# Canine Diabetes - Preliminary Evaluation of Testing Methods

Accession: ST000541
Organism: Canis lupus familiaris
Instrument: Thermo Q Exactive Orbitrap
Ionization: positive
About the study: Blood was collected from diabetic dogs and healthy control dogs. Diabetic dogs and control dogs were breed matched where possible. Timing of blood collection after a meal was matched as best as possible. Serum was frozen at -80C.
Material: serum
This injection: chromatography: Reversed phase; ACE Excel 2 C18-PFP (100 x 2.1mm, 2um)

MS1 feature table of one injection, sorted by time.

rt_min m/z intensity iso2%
14.48 310.6504 7.0e5 -
14.48 89.5065 6.4e5 -
14.48 311.6481 2.1e5 -
14.48 89.0080 5.1e5 -
14.48 290.1376 3.3e5 -
14.49 370.2939 2.5e5 -
14.50 90.5258 6.2e5 -
14.50 419.7470 3.8e5 -
14.51 89.0081 5.1e5 -
14.51 103.0864 2.2e5 -
14.52 328.3197 1.7e5 -
14.52 111.0507 2.8e5 -
14.52 262.1429 3.5e5 -
14.53 277.1790 8.7e5 -
14.53 81.5204 5.2e5 -
14.53 89.5066 7.4e5 -
14.53 91.0083 2.7e5 -
14.54 365.1346 3.2e5 -
14.55 92.5031 2.6e5 -
14.56 91.0083 2.9e5 -
14.56 110.9898 2.7e5 -
14.56 92.5031 2.5e5 -
14.56 420.7437 1.8e5 -
14.56 110.9872 1.7e5 -
14.57 89.0081 5.3e5 -
14.57 283.2623 4.4e5 -
14.57 109.0225 4.2e5 -
14.57 508.3390 1.7e5 -
14.58 85.0759 1.4e6 -
14.58 804.5495 4.3e5 -
14.58 526.4294 1.9e5 -
14.58 81.0447 1.7e5 -
14.58 830.5653 1.6e5 -
14.58 113.0705 4.3e5 -
14.58 343.1529 2.6e5 -
14.58 140.0815 2.0e5 -
14.58 128.1180 2.0e5 -
14.58 126.1025 1.9e5 -
14.59 89.5066 6.5e5 -
14.59 163.0749 5.1e5 -
14.59 360.1793 1.8e5 -
14.59 89.0080 4.3e5 -
14.60 91.0083 2.3e5 -
14.60 89.5065 5.6e5 -
14.61 92.5031 2.2e5 -
14.62 302.1750 5.1e5 -
14.62 281.6613 2.1e5 -
14.62 312.1589 9.4e5 -
14.63 111.0384 6.4e5 -
14.63 121.0230 3.4e5 -
14.63 321.6662 2.9e5 -
14.63 814.0102 2.7e5 -
14.63 551.3317 2.3e5 -
14.63 84.0574 1.8e5 -
14.63 81.0447 1.7e5 -
14.63 554.3268 2.0e5 -
14.64 552.3290 1.2e6 -
14.64 309.6626 5.9e5 -
14.64 524.0541 2.3e5 -
14.64 310.1615 1.1e6 -
14.64 321.1646 6.4e5 -
14.64 332.6723 1.2e6 -
14.64 311.6628 8.6e5 -
14.64 120.0253 7.4e5 -
14.64 553.8284 4.1e5 -
14.64 312.6601 3.7e5 -
14.64 424.3620 2.1e5 -
14.64 330.6751 2.0e5 -
14.65 81.5204 2.1e5 -
14.66 104.1068 9.4e5 -
14.67 92.5031 1.6e5 -
14.67 110.0230 2.6e5 -
14.68 81.5203 2.6e5 -
14.68 91.0083 2.4e5 -
14.69 482.4036 5.2e5 -
14.69 89.0080 4.6e5 -
14.69 228.2315 2.4e5 -
14.69 468.3433 1.9e5 -
14.70 89.5065 5.0e5 -
14.70 81.0447 2.6e5 -
14.70 90.5257 4.1e5 -
14.70 92.5031 2.1e5 -
14.71 205.0854 1.0e6 -
14.71 89.5065 5.5e5 -
14.71 81.5204 3.6e5 -
14.71 313.1424 3.5e5 -
14.71 209.0689 2.7e5 -
14.72 229.5821 3.2e5 -
14.72 109.0224 3.5e5 -
14.73 380.3357 4.6e5 -
14.73 385.2913 1.8e5 -
14.74 550.3851 7.2e5 -
14.74 466.3282 2.9e5 -
14.74 92.5031 2.2e5 -
14.74 89.5065 6.3e5 -
14.76 438.3778 8.4e5 7
14.76 443.3332 3.3e5 -
14.77 89.0080 4.4e5 -
14.78 331.3389 5.9e5 -
14.78 256.2990 3.1e5 -
14.78 92.5031 2.3e5 -
14.81 336.3096 6.6e5 -
14.81 480.1561 3.9e5 29
14.81 319.2831 2.9e5 -
14.81 341.2651 3.0e5 -
14.82 463.1294 4.7e5 32
14.82 445.1190 4.6e5 28
14.82 485.1114 2.0e5 31
14.82 91.0084 3.2e5 -
14.83 89.0080 4.8e5 -
14.83 172.1327 2.7e5 -
14.83 170.1172 2.3e5 -
14.83 81.5203 3.2e5 -
14.84 399.3068 5.1e5 -
14.84 394.3516 1.1e6 -
14.84 377.3249 3.4e5 -
14.85 89.5066 5.9e5 -
14.85 109.0224 3.7e5 -
14.85 286.3095 3.5e5 -
14.85 395.3549 2.8e5 -
14.88 424.3408 5.5e5 -
14.89 638.4010 4.4e5 9
14.89 91.0082 2.8e5 -
14.89 89.5066 6.1e5 -
14.89 110.9890 2.7e5 -
14.91 91.0082 2.7e5 -
14.91 275.2573 2.1e5 -
14.92 89.0081 4.4e5 -
14.92 70.9910 1.6e5 -
14.92 355.2807 5.7e5 -
14.92 110.9897 2.6e5 -
14.93 113.0705 6.8e5 -
14.93 126.1025 2.3e5 -
14.93 128.1180 3.2e5 -
14.93 140.0815 2.8e5 -
14.93 81.0447 2.4e5 -
14.93 128.0816 1.8e5 -
14.93 350.3253 1.0e6 -
14.94 333.2986 4.0e5 -
14.94 111.0531 2.0e5 -
14.94 71.0852 1.9e5 -
14.94 81.5204 3.2e5 -
14.94 91.0083 2.9e5 -
14.94 574.5753 1.8e5 -
14.95 89.5066 5.6e5 -
14.95 510.3907 3.9e5 -
14.95 71.0852 3.1e5 -
14.95 299.2563 2.5e5 -
14.96 90.5257 4.1e5 -
14.96 74.0600 3.9e5 -
14.96 304.2982 2.8e5 -
14.96 121.0230 3.6e5 -
14.96 110.0231 3.0e5 -
14.97 277.1691 1.0e6 -
14.97 71.0853 3.4e5 -
14.97 241.8888 1.6e5 -
14.97 242.6778 2.3e5 -
14.97 922.8558 1.7e5 -
14.97 120.0253 8.6e5 -
14.98 111.0385 6.3e5 -
14.98 81.5204 2.8e5 -
14.98 84.0575 2.5e5 -
14.98 89.0080 4.9e5 -
14.99 92.5031 2.7e5 -
15.00 110.9896 2.7e5 -
15.00 91.0078 2.4e5 -
15.00 383.3288 1.8e5 -
15.00 81.5203 2.6e5 -
15.01 140.0815 2.9e5 -
15.02 81.5203 2.5e5 -
15.02 92.5031 2.1e5 -
15.03 188.1273 2.2e5 -
15.03 111.1165 2.5e5 -
15.03 172.1328 4.9e5 -
15.03 199.1685 4.4e5 -
15.03 170.1170 1.7e5 -
15.05 420.7443 2.2e5 -
15.05 91.0083 3.0e5 -
15.05 108.5176 2.4e5 -
15.07 92.5031 2.2e5 -
15.07 87.0916 1.7e5 -
15.08 299.2566 1.8e5 -
15.08 89.0080 4.5e5 -
15.10 89.5066 5.6e5 -
15.11 432.7549 2.0e5 -
15.11 349.1997 2.3e5 -
15.12 110.9886 2.9e5 -
15.12 371.1817 2.2e5 -
15.12 81.5204 2.5e5 -
15.13 300.2887 4.7e5 -
15.15 91.0083 2.7e5 -
15.15 420.2477 2.5e5 -
15.15 787.6021 1.2e6 -
15.15 650.4377 3.8e5 -
15.16 89.0080 4.6e5 -
15.16 113.0705 7.0e5 -
15.16 140.0815 2.9e5 -
15.16 101.0344 1.8e5 -
15.17 89.5066 4.6e5 -
15.18 280.2626 1.3e6 -
15.18 81.5203 2.4e5 -
15.19 111.5187 6.7e5 -
15.19 443.2392 2.8e5 -
15.19 91.0083 2.8e5 -
15.19 81.5204 2.4e5 -
15.19 279.1582 1.7e5 -
15.20 125.0959 4.3e5 -
15.20 438.2839 2.0e5 -
15.22 91.0083 3.2e5 -
15.22 539.3886 1.6e5 -
15.22 89.5066 4.9e5 -
15.23 87.0916 2.1e5 -
15.23 92.5031 2.5e5 -
15.23 149.0228 1.9e5 -
15.24 407.2780 6.4e5 -
15.24 538.3854 5.2e5 -
15.24 89.0081 4.4e5 -
15.24 424.3044 1.6e5 -
15.24 81.0447 3.5e5 -
15.24 429.2599 3.1e5 -
15.24 90.5258 2.8e5 -
15.25 91.0082 2.9e5 -
15.27 110.9900 2.8e5 -
15.28 356.3511 2.7e5 -
15.28 89.0081 4.3e5 -
15.28 338.3404 1.7e5 -
15.28 89.5066 4.6e5 -
15.29 355.2827 1.7e5 -
15.31 89.0080 4.4e5 -
15.31 89.5066 4.5e5 -
15.32 87.0916 2.2e5 -
15.32 81.5204 1.9e5 -
15.34 110.9889 2.8e5 -
15.34 81.0447 3.6e5 -
15.35 89.5066 4.8e5 -
15.35 91.0083 3.1e5 -
15.36 89.5066 4.2e5 -
15.36 622.4062 3.3e5 -
15.37 419.7470 4.4e5 -
15.37 81.5203 2.3e5 -
15.37 356.3510 2.3e5 -
15.37 338.3404 1.9e5 -
15.37 226.1583 2.5e5 -
15.39 109.0225 3.2e5 -
15.41 89.0080 4.5e5 -
15.41 91.0083 3.3e5 -
15.41 81.5203 2.1e5 -
15.42 110.9899 2.9e5 -
15.42 89.5066 4.3e5 -
15.42 350.3253 1.6e5 -
15.43 70.9909 1.7e5 -
15.43 89.0080 4.0e5 -
15.46 279.2310 7.4e5 -
15.47 335.1503 6.1e5 38
15.47 89.0080 3.9e5 -
15.48 279.1582 1.8e5 -
15.48 81.5203 2.0e5 -
15.48 149.0228 1.7e5 -
15.48 407.2776 1.6e5 -
15.49 111.0532 2.3e5 -
15.49 403.0464 5.4e5 -
15.49 404.0448 3.6e5 -
15.51 87.0916 1.7e5 -
15.51 81.5203 2.0e5 -
15.53 89.0080 4.3e5 -
15.53 89.5065 4.1e5 -
15.53 81.0447 3.5e5 -
15.53 91.0083 3.2e5 -
15.53 87.0916 1.8e5 -
15.55 256.2990 2.8e5 -
15.57 110.0233 2.6e5 -
15.57 81.5204 1.8e5 -
15.57 89.0080 4.1e5 -
15.57 92.5031 2.8e5 -
15.57 70.9909 1.7e5 -
15.59 89.0081 4.3e5 -
15.59 81.0447 2.8e5 -
15.59 87.0916 1.7e5 -
15.59 110.9891 3.1e5 -
15.60 91.0083 3.3e5 -
15.60 81.5203 1.9e5 -
15.61 70.9910 1.7e5 -
15.62 89.5065 4.2e5 -
15.62 81.5204 2.1e5 -
15.65 70.9910 2.0e5 -
15.65 89.5066 4.3e5 -
15.65 110.9911 2.0e5 -
15.65 113.0705 9.8e5 -
15.65 128.1180 4.8e5 -
15.65 126.1024 3.5e5 -
15.65 108.0683 1.7e5 -
15.67 554.1747 9.5e5 33
15.67 331.1893 3.1e5 -
15.67 371.1000 2.8e5 24
15.67 519.1375 1.9e5 -
15.67 559.1303 1.8e5 -
15.67 402.3568 2.3e5 -
15.67 111.0535 1.8e5 -
15.69 87.0916 1.7e5 -
15.70 81.5204 1.9e5 -
15.72 92.5031 2.8e5 -
15.72 89.5066 3.7e5 -
15.73 70.9909 1.9e5 -
15.74 329.2465 2.2e5 9
15.74 92.5031 2.9e5 -
15.74 436.2300 2.1e5 -
15.74 81.5203 1.8e5 -
15.76 140.0815 4.9e5 -
15.76 81.5203 2.0e5 -
15.76 70.9909 1.7e5 -
15.77 91.0083 3.3e5 -
15.78 81.0447 4.3e5 -
15.78 270.2781 2.3e5 -
15.78 89.5066 4.2e5 -
15.78 367.1879 3.4e5 44
15.79 110.9892 3.1e5 -
15.80 89.0080 4.2e5 -
15.80 91.0083 3.4e5 -
15.80 87.0916 2.5e5 -
15.80 427.2441 3.8e5 -
15.81 89.0080 4.1e5 -
15.81 127.1114 5.6e5 -
15.81 422.2888 4.7e5 -
15.81 405.2623 3.3e5 -
15.82 81.5204 1.9e5 -
15.82 70.9910 2.0e5 -
15.84 89.5066 3.9e5 -
15.84 89.0080 4.8e5 -
15.84 284.9100 2.1e5 -
15.84 81.5203 1.9e5 -
15.86 401.3438 2.1e5 -
15.86 92.5031 2.9e5 -
15.86 70.9909 1.8e5 -
15.87 81.0447 3.1e5 -
15.88 400.3409 7.1e5 -
15.88 552.4011 1.8e5 -
15.88 74.0600 4.1e5 -
15.88 91.0083 3.2e5 -
15.89 87.0916 2.5e5 -
15.89 103.0864 5.7e5 -
15.90 128.1180 5.3e5 -
15.90 111.0912 3.8e5 -
15.90 128.0817 2.7e5 -
15.90 112.0864 2.0e5 -
15.92 81.5204 1.6e5 -
15.93 352.1769 7.9e5 38
15.94 70.9909 1.8e5 -
15.94 81.0447 4.1e5 -
15.95 81.5204 1.9e5 -
15.96 70.9909 1.8e5 -
15.96 89.0080 4.4e5 -
15.97 89.5066 3.8e5 -
15.97 111.0535 2.2e5 -
15.97 361.1660 8.6e5 37
15.97 91.0082 3.5e5 -
15.98 81.0447 5.1e5 -
15.98 108.0683 2.6e5 -
15.98 163.0974 1.7e5 -
15.98 115.0862 1.7e5 -
15.99 81.5204 1.9e5 -
15.99 89.5066 3.0e5 -
15.99 89.0081 3.9e5 -
16.00 92.5031 3.0e5 -
16.02 315.2520 5.6e5 -
16.02 70.9910 1.7e5 -
16.02 81.5204 2.0e5 -
16.04 89.0081 4.1e5 -
16.04 89.5066 3.8e5 -
16.04 91.0083 3.5e5 -
16.04 70.9909 1.7e5 -
16.05 87.0916 2.2e5 -
16.05 74.0600 3.7e5 -
16.05 256.9151 2.1e5 -
16.05 269.2255 5.4e5 -
16.06 113.5181 4.3e5 -
16.06 89.5066 3.5e5 -
16.06 426.3565 6.7e5 -
16.06 331.2830 1.8e5 -
16.07 255.6445 3.4e5 -
16.07 703.5647 2.4e5 -
16.07 427.3598 2.2e5 -
16.07 235.1313 2.0e5 -
16.07 81.5204 1.7e5 -
16.08 126.1024 3.8e5 -
16.08 389.2673 1.7e5 -
16.09 101.0344 1.8e5 -
16.09 91.0083 3.6e5 -
16.10 89.0080 4.4e5 -
16.10 81.5203 2.1e5 -
16.11 89.5066 3.9e5 -
16.12 111.0536 2.0e5 -
16.12 331.2625 1.7e5 -
16.12 123.0790 2.4e5 -
16.12 110.0714 1.3e6 -
16.12 122.0710 3.8e5 -
16.12 74.0600 3.6e5 -
16.12 142.0973 1.8e5 -
16.13 89.0080 3.9e5 -
16.13 110.9886 3.6e5 -
16.13 422.2892 1.8e5 -
